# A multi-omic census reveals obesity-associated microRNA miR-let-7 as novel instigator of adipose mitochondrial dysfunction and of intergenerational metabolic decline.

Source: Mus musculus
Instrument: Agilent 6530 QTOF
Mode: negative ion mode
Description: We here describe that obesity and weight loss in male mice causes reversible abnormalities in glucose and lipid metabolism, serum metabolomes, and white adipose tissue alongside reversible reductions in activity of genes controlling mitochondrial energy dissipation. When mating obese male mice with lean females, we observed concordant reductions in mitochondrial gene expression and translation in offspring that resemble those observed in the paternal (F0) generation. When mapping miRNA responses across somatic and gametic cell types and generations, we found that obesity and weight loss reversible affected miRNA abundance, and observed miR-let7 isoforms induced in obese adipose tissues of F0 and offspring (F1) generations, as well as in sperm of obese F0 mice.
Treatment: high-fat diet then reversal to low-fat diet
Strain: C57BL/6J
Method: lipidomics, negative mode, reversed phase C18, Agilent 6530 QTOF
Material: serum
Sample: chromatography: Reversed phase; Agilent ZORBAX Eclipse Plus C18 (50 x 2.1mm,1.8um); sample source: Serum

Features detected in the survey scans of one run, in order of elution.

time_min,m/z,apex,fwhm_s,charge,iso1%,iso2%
14.32,1029.032,1.2e3,5,-,-,-
14.32,327.113,1.1e3,4,-,-,-
14.33,978.999,1.4e3,59,-,-,-
14.33,457.000,1.4e3,7,-,-,-
14.33,198.043,1.3e3,5,-,-,-
14.33,933.003,1.2e3,5,-,-,-
14.34,212.105,1.2e3,2,-,-,-
14.35,529.037,2.1e3,5,-,-,-
14.35,1045.039,1.1e3,5,-,-,-
14.35,303.007,1.1e3,5,-,-,-
14.35,531.019,1.6e3,9,-,-,-
14.35,239.003,1.5e3,16,-,-,-
14.36,1085.026,1.5e3,15,-,-,-
14.36,1061.000,1.3e3,24,1,83,-
14.36,594.986,1.1e3,20,-,-,-
14.36,1111.015,1.1e3,8,-,-,-
14.37,423.127,1.3e3,4,-,-,-
14.39,613.016,1.9e3,39,-,-,-
14.39,217.126,1.4e3,4,-,-,-
14.39,1111.028,1.3e3,6,-,-,-
14.40,520.963,1.7e3,6,-,-,-
14.40,179.062,1.5e3,5,-,-,-
14.40,102.937,1.3e3,15,-,-,-
14.40,359.190,1.4e3,26,-,-,-
14.40,538.025,1.3e3,9,-,-,-
14.41,101.021,2.0e3,5,-,-,-
14.41,198.047,1.5e3,11,-,-,-
14.41,814.999,1.4e3,57,-,-,-
14.43,449.027,1.7e3,7,-,-,-
14.45,745.036,2.0e3,92,-,-,-
14.45,382.135,1.4e3,3,-,-,-
